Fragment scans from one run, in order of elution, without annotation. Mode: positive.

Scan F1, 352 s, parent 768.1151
strong (>30%): 429.8415 431.8405 433.8414
medium (5-30%): 348.9218 350.9197 352.9179 427.8431 430.8449 432.8433 766.1162

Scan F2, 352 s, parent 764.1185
strong (>30%): 427.8436 429.8416 431.8412
medium (5-30%): 348.9211 350.9199 428.8468 430.8447 433.8539
weak (<5%): 401.8456 432.8438

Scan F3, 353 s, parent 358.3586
strong (>30%): 358.3597
medium (5-30%): 106.0590 340.3448 341.3526
weak (<5%): 88.0478 134.9583 240.8946 250.9458 314.3322 341.2277

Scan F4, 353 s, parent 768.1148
strong (>30%): 429.8416 431.8409 433.8423
medium (5-30%): 348.9216 350.9205 352.9161 430.8449 432.8446 766.1208 768.1122

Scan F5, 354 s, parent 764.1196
strong (>30%): 427.8430 429.8418 431.8420
medium (5-30%): 348.9236 350.9200 428.8454 430.8447 433.8541
weak (<5%): 401.8472 432.8521

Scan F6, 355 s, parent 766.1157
strong (>30%): 427.8443 429.8408 431.8405
medium (5-30%): 348.9227 350.9200 374.7751 403.8396 430.8490 432.8499 433.8460

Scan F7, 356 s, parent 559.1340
strong (>30%): 559.1301
medium (5-30%): 344.2265 380.3975 410.0162 441.7869 557.3704 557.4630

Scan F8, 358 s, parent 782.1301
strong (>30%): 429.8418 431.8411 433.8434
medium (5-30%): 348.9221 350.9201 352.9186 427.8433 430.8456 432.8440 435.8537

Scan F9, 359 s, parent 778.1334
strong (>30%): 427.8436 429.8422 431.8419
medium (5-30%): 348.9218 350.9210 430.8456 433.8552
weak (<5%): 401.8471 428.8456 432.8477

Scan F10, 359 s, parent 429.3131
strong (>30%): 429.3139
medium (5-30%): 95.0568 157.1156 427.2024
weak (<5%): 158.9434 224.9250 281.0985 311.2752 367.1750 376.6611

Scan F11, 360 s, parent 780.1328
strong (>30%): 427.8436 429.8419 431.8411
medium (5-30%): 348.9228 350.9206 352.9190 430.8439 432.8460 433.8456
weak (<5%): 403.8433

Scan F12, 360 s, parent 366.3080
strong (>30%): 105.0429 366.3080
medium (5-30%): 262.2418 334.2232
weak (<5%): 79.0273 106.0445 116.1456 152.9258 170.9333 291.1421

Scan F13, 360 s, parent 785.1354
strong (>30%): 431.8391 433.8414
medium (5-30%): 350.9199 352.9178 403.8431 429.8421 432.8415 434.8416 435.8540
weak (<5%): 374.7804

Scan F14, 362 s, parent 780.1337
strong (>30%): 427.8428 429.8413 431.8410
medium (5-30%): 348.9191 350.9199 352.9167 428.8447 430.8459 432.8461 433.8430

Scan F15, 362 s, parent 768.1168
strong (>30%): 429.8409 431.8411 433.8420
medium (5-30%): 348.9253 350.9196 352.9134 427.8415 430.8452 432.8450 768.1149

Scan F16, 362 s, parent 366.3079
strong (>30%): 105.0434 366.3060
medium (5-30%): 119.0630 145.0763 159.0936 262.0451 262.2483 291.1518 309.1654 327.1877

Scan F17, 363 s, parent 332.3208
strong (>30%): 262.2390 332.3205
medium (5-30%): 121.0761 154.9630 263.2442 309.1577
weak (<5%): 84.9303 94.0368 143.0633 177.0761

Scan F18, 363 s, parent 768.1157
strong (>30%): 429.8418 431.8417
medium (5-30%): 348.9245 350.9204 352.9143 430.8423 432.8398 433.8419 434.8441 768.1159

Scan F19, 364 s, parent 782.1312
strong (>30%): 429.8413 431.8421
medium (5-30%): 348.9166 350.9196 427.8435 430.8512 432.8430 433.8453 700.2036
weak (<5%): 352.9136

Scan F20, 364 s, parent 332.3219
strong (>30%): 262.2387 332.3221
medium (5-30%): 152.9247 263.2412
weak (<5%): 119.0618 131.0624 145.0790 214.9022 232.9109 237.1264

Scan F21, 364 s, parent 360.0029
strong (>30%): 358.3390
medium (5-30%): 240.8969 288.2546
weak (<5%): 204.8717 222.8810 289.2492 318.3132

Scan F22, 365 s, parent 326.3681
strong (>30%): 326.3693
medium (5-30%): 186.2031
weak (<5%): 84.9303 107.0226 187.2050 204.8815 304.2600

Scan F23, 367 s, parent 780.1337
strong (>30%): 427.8430 429.8420 431.8414
medium (5-30%): 348.9215 350.9170 352.9203 430.8450 432.8452 433.8452
weak (<5%): 435.8491

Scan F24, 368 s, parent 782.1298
strong (>30%): 429.8414 431.8397
medium (5-30%): 348.9227 350.9178 352.9162 427.8407 430.8459 432.8431 433.8459 435.8535

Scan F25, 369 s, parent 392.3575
strong (>30%): 105.0430 106.0444 154.9646 318.2790 319.2805 390.3316
medium (5-30%): 136.9507 149.0010 207.0147 309.1661

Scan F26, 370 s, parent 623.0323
strong (>30%): 477.9854 540.0035 623.0314
medium (5-30%): 393.9640 413.9709 415.9672 455.9830 475.9891 541.0075 558.0157

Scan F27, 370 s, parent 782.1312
strong (>30%): 429.8411 431.8403 433.8430
medium (5-30%): 348.9228 350.9194 352.9174 427.8436 430.8451 432.8449 435.8525

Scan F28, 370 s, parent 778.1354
strong (>30%): 427.8426 429.8415 431.8418
medium (5-30%): 348.9215 350.9205 428.8465 430.8455 433.8531
weak (<5%): 352.9171 432.8490

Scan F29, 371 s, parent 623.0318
strong (>30%): 477.9856 540.0042 623.0316
medium (5-30%): 393.9629 413.9708 415.9657 455.9835 475.9889 541.0073 558.0151

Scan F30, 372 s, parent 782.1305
strong (>30%): 429.8409 431.8406 433.8424
medium (5-30%): 348.9226 350.9201 352.9181 427.8427 430.8447 432.8457 435.8535

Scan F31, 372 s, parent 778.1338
strong (>30%): 427.8428 429.8415 431.8421
medium (5-30%): 348.9224 350.9220 428.8459 430.8462 433.8556
weak (<5%): 401.8460 432.8512

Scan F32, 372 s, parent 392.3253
strong (>30%): 105.0418 392.3243
medium (5-30%): 149.0035 159.0973 187.1282 288.2579 302.2743 318.2799 390.3691
weak (<5%): 225.1445

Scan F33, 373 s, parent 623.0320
strong (>30%): 540.0036 623.0313
medium (5-30%): 331.9432 393.9638 413.9717 415.9668 455.9830 475.9897 477.9854 558.0151

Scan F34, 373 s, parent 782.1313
strong (>30%): 429.8416 431.8418 433.8430
medium (5-30%): 348.9236 350.9215 352.9194 427.8459 430.8456 432.8421
weak (<5%): 434.8513

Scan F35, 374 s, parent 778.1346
strong (>30%): 429.8409 431.8437
medium (5-30%): 348.9245 350.9204 401.8467 427.8439 428.8457 430.8457 432.8517 433.8548

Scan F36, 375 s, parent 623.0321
strong (>30%): 477.9854 540.0039 623.0323
medium (5-30%): 331.9445 393.9641 413.9703 415.9667 455.9825 475.9908 558.0156

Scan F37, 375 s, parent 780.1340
strong (>30%): 427.8427 429.8410 431.8408
medium (5-30%): 350.9211 403.8446 428.8467 430.8477 432.8520 433.8483 435.8502

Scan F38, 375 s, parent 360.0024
strong (>30%): 358.3394
medium (5-30%): 222.8840 288.2586 289.2666
weak (<5%): 90.9504 105.0427 119.0606 279.1198 357.1977

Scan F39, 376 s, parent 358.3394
strong (>30%): 288.2581 358.3387
medium (5-30%): 220.9221 289.2551 356.1816
weak (<5%): 121.0774 128.9286 223.0859 309.2106 340.3444

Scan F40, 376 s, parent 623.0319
strong (>30%): 477.9851 540.0035 623.0322
medium (5-30%): 393.9639 413.9706 415.9663 455.9824 475.9893 541.0067 558.0165

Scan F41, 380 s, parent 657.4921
strong (>30%): 657.4926
weak (<5%): 273.1710 339.1877 481.4174 482.4304 579.3291 597.3351 654.4059 655.4801 655.5666

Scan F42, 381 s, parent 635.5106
strong (>30%): 387.3913 405.4032 406.4058
medium (5-30%): 95.0579 97.0733 123.0921 388.3939 423.4150 633.1492 633.4872

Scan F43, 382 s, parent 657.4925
strong (>30%): 657.4920
medium (5-30%): 579.3254 655.4765
weak (<5%): 231.0501 273.1655 338.8766 339.1822 519.2657 611.4429 655.4280

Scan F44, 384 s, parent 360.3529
strong (>30%): 91.0258 268.2881 360.3532
medium (5-30%): 92.0295 119.0589 122.9522 182.0790 223.1986 269.2902 340.3517

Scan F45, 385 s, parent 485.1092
strong (>30%): 485.1068
medium (5-30%): 105.0424
weak (<5%): 211.1452 277.8160 369.1618

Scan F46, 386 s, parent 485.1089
strong (>30%): 485.1086
medium (5-30%): 483.3909
weak (<5%): 100.9787 105.0432 225.2253 262.2501 482.4112

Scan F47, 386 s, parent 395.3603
strong (>30%): 95.0578 105.0426 117.0428 121.0772 133.0784 147.0998 159.0955 290.2715 324.2597 393.2065

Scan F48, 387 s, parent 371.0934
strong (>30%): 84.9311 161.1078 214.8991 232.9129 267.9855 268.9700 284.9969 301.2547 302.2774 316.2950

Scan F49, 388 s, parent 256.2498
strong (>30%): 256.2493
medium (5-30%): 83.0552 88.0490 102.0656
weak (<5%): 84.9313 116.0810 130.0972 130.9782 176.9934 212.2187

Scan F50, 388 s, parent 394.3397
strong (>30%): 394.3392
medium (5-30%): 105.0436 290.2729
weak (<5%): 103.0274 106.0441 107.0602 159.0963 392.3189

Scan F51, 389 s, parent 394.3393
strong (>30%): 394.3395
medium (5-30%): 105.0434 106.0464 290.2722
weak (<5%): 79.0246 95.0570 119.0568 133.0785 324.2516 335.1739

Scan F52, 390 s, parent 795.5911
strong (>30%): 795.5927
medium (5-30%): 116.0456 184.0534 402.2944 429.8452 431.8399 457.3960 458.3997 461.3699 793.6378

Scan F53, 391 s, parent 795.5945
strong (>30%): 457.3974 795.5907
medium (5-30%): 184.0535 313.2676 398.3229 402.2928 458.3945 461.3681 792.6164 793.6331

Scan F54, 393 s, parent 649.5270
strong (>30%): 415.4240 433.4354 434.4385
medium (5-30%): 97.0731 109.0747 111.0912 123.0917 137.1090 416.4273 451.4452

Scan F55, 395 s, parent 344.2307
strong (>30%): 263.1996 344.2304
medium (5-30%): 97.0740 98.9476 158.9757 257.1986 272.2040 281.2121 323.2133 337.2313

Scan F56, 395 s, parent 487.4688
strong (>30%): 95.0576 109.0742 415.4218 433.4350 434.4393
medium (5-30%): 81.0398 83.0556 123.0912 137.1099 151.1252

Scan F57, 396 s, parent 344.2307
strong (>30%): 263.2006 344.2306
medium (5-30%): 83.0552 97.0726 100.9648 257.1981 272.2066 281.2119 295.1804 323.2110

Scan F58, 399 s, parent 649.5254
strong (>30%): 415.4227 433.4357
medium (5-30%): 95.0573 97.0737 109.0746 111.0901 123.0931 416.4268 434.4427 451.4447

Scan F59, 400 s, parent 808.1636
strong (>30%): 429.8420 431.8421
medium (5-30%): 348.9233 350.9198 427.8418 428.8501 430.8427 432.8453 433.8467
weak (<5%): 352.9182

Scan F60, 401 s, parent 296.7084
strong (>30%): 155.1332 197.1472 275.7018
medium (5-30%): 83.0574 108.0541 156.1336 198.1496 265.1589 276.2033 276.7012

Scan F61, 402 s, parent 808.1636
strong (>30%): 427.8425 429.8403 431.8408
medium (5-30%): 184.0513 350.9196 368.9345 430.8454 432.8557 433.8418 805.6199

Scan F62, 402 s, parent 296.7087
strong (>30%): 155.1329 197.1462 275.7024
medium (5-30%): 108.0541 142.0459 156.1359 265.1596 276.2033 276.7022 296.7072

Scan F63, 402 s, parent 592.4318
strong (>30%): 197.1464 338.2165 396.2671 592.4322
medium (5-30%): 155.1335 198.1480 339.2210 397.2700 589.4261 590.4297

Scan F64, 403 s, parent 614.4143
strong (>30%): 614.4152
weak (<5%): 159.0938 219.1345 349.2028 355.0570 360.1993 361.2138 387.1798 611.5141 612.4910

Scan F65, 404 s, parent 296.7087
strong (>30%): 155.1324 197.1472 275.7020
medium (5-30%): 142.0463 156.1355 265.1610 276.2030 276.7029 296.7072
weak (<5%): 108.0548

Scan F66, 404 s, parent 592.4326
strong (>30%): 197.1470 338.2168 396.2680 589.4260 592.4324
medium (5-30%): 155.1332 198.1505 339.2192 397.2665 590.4318

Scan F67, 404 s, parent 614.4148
strong (>30%): 614.4150
weak (<5%): 201.0196 203.0340 219.1309 355.0609 360.2007 558.0089 611.3924 611.4829 612.4417

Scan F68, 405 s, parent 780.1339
strong (>30%): 427.8440 429.8413 431.8406
medium (5-30%): 348.9207 350.9210 352.9177 430.8456 432.8443 433.8424 780.1312

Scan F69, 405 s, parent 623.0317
strong (>30%): 477.9858 540.0036 623.0321
medium (5-30%): 331.9436 393.9640 413.9705 415.9674 455.9830 475.9901 558.0149

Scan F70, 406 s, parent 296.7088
strong (>30%): 155.1334 197.1463 275.7029
medium (5-30%): 83.0556 95.0571 97.0732 156.1348 265.1620 276.2033 276.7012

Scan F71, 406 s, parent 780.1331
strong (>30%): 429.8402 431.8396
medium (5-30%): 348.9236 350.9211 352.9165 427.8433 430.8455 432.8428 433.8383 780.1341

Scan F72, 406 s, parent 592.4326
strong (>30%): 197.1464 338.2177 592.4326
medium (5-30%): 155.1340 198.1494 339.2197 396.2711 397.2699 589.4333 590.4317

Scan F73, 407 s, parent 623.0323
strong (>30%): 477.9855 540.0039 623.0322
medium (5-30%): 393.9641 413.9710 415.9655 455.9827 475.9900 541.0082 558.0148

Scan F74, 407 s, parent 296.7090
strong (>30%): 155.1332 275.7018
medium (5-30%): 142.0440 156.1377 160.1115 197.1488 255.1960 265.1613 276.2040 276.7027

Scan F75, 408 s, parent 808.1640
strong (>30%): 427.8432 429.8415 431.8411
medium (5-30%): 348.9230 350.9190 352.9177 430.8457 432.8429 433.8428
weak (<5%): 428.8420

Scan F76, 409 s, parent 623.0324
strong (>30%): 477.9854 540.0042 558.0151 623.0327
medium (5-30%): 331.9440 393.9638 413.9703 415.9666 455.9823 475.9898

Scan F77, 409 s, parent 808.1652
strong (>30%): 427.8437 429.8409 431.8403
medium (5-30%): 184.0512 350.9198 430.8445 432.8431 433.8368 435.8596 806.6139

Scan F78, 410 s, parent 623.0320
strong (>30%): 477.9852 540.0042 623.0321
medium (5-30%): 331.9444 393.9634 413.9706 415.9665 455.9836 475.9913 558.0154

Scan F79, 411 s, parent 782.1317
strong (>30%): 429.8412 431.8418 433.8450
medium (5-30%): 350.9201 352.9198 427.8404 428.8449 430.8465 432.8423 435.8530

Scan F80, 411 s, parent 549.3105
strong (>30%): 139.0157 194.9820
medium (5-30%): 97.0005 251.0123 269.0214 279.0070 298.2595 300.2780 546.4280 549.3128

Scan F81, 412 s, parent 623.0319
strong (>30%): 477.9864 540.0046 623.0311
medium (5-30%): 331.9449 393.9634 413.9717 415.9673 455.9824 475.9895 558.0150

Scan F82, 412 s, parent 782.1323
strong (>30%): 429.8420 431.8408 433.8494
medium (5-30%): 200.9289 348.9181 350.9200 430.8439 432.8461 779.5931 780.1322

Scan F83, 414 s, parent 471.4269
strong (>30%): 105.0419 148.0898 469.4110
medium (5-30%): 64.9461 100.0868 114.1022 134.0727 468.3605 468.4081 469.3585

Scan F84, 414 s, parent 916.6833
strong (>30%): 104.0795 510.3912 916.6808
medium (5-30%): 184.0553 433.3033 511.3894 572.3434 898.6754 899.6899 914.2236

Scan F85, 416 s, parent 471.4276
strong (>30%): 105.0423 148.0898 468.3584 469.4118
medium (5-30%): 114.1023 134.0721 469.3636 471.4207
weak (<5%): 112.0861 324.2667

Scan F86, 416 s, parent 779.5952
strong (>30%): 427.8400 429.8413 431.8396 779.5974
medium (5-30%): 184.0539 400.2751 402.2925 430.8383 433.8513 461.3757

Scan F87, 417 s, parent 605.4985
strong (>30%): 83.0557 95.0579 97.0732 109.0747 111.0908 123.0914 137.1091 389.4057 407.4187 408.4221

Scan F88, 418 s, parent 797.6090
strong (>30%): 797.6088
medium (5-30%): 184.0546 402.2952 429.8431 431.8404 433.8426 627.4832 628.4876 795.4803 795.5837

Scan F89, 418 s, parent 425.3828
strong (>30%): 425.3836
medium (5-30%): 105.0434 355.3016 423.3690
weak (<5%): 184.8713 272.0893 321.3171 354.3081 367.1755 422.3726

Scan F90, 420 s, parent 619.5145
strong (>30%): 433.4344 477.9854 540.0043 558.0152
medium (5-30%): 393.9633 413.9716 415.4242 434.4372 455.9831 475.9894

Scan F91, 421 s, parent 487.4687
strong (>30%): 485.3863
medium (5-30%): 81.0399 95.0573 109.0745 111.0917 121.0750 133.0790 415.4173 433.4352 484.4063

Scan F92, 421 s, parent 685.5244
strong (>30%): 685.5239
weak (<5%): 351.2392 351.7416 509.4514 510.4535 683.5061

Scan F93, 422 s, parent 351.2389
strong (>30%): 263.1990 272.2052 351.2384
medium (5-30%): 98.9490 100.9652 172.9933 257.1988 272.7059 295.1804 337.2338

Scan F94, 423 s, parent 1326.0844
strong (>30%): 433.4352 487.4684 488.4715
medium (5-30%): 415.4234 434.4390 451.4459 452.4498 469.4574 663.5417 664.5444

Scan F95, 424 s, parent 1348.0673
strong (>30%): 685.5244 686.5280
medium (5-30%): 687.5307

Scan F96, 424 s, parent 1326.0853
strong (>30%): 433.4356 487.4686 488.4724
medium (5-30%): 415.4238 434.4388 451.4461 452.4497 469.4578 470.4616 663.5412

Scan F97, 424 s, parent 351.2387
strong (>30%): 263.1988 351.2388
medium (5-30%): 97.0726 142.9795 172.9914 257.1977 272.2040 281.2107 337.2329 341.2283

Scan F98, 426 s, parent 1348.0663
strong (>30%): 685.5234 686.5308
medium (5-30%): 687.5256
weak (<5%): 688.5258

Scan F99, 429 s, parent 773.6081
strong (>30%): 773.6091
medium (5-30%): 116.0446 184.0543 378.2924 380.3071 381.3118 755.5979
weak (<5%): 379.2974 439.3866 756.6015

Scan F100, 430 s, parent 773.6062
strong (>30%): 773.6058
medium (5-30%): 184.0528 378.2930 380.3092 381.3106 439.3882 755.5963 756.6006
weak (<5%): 116.0454 194.9847

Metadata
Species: Cyanobacteria
MS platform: maXis
Study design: Cyanobacteria crude extracts and solid-phase extraction (SPE) fractions were analysed by LC-MS/MS for molecular networking. The runs include extracts, fractions, pooled QC and methanol blanks, with no designed comparison between conditions.
This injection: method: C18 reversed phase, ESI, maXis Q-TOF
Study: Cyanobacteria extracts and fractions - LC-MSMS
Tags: Cyanobacteria
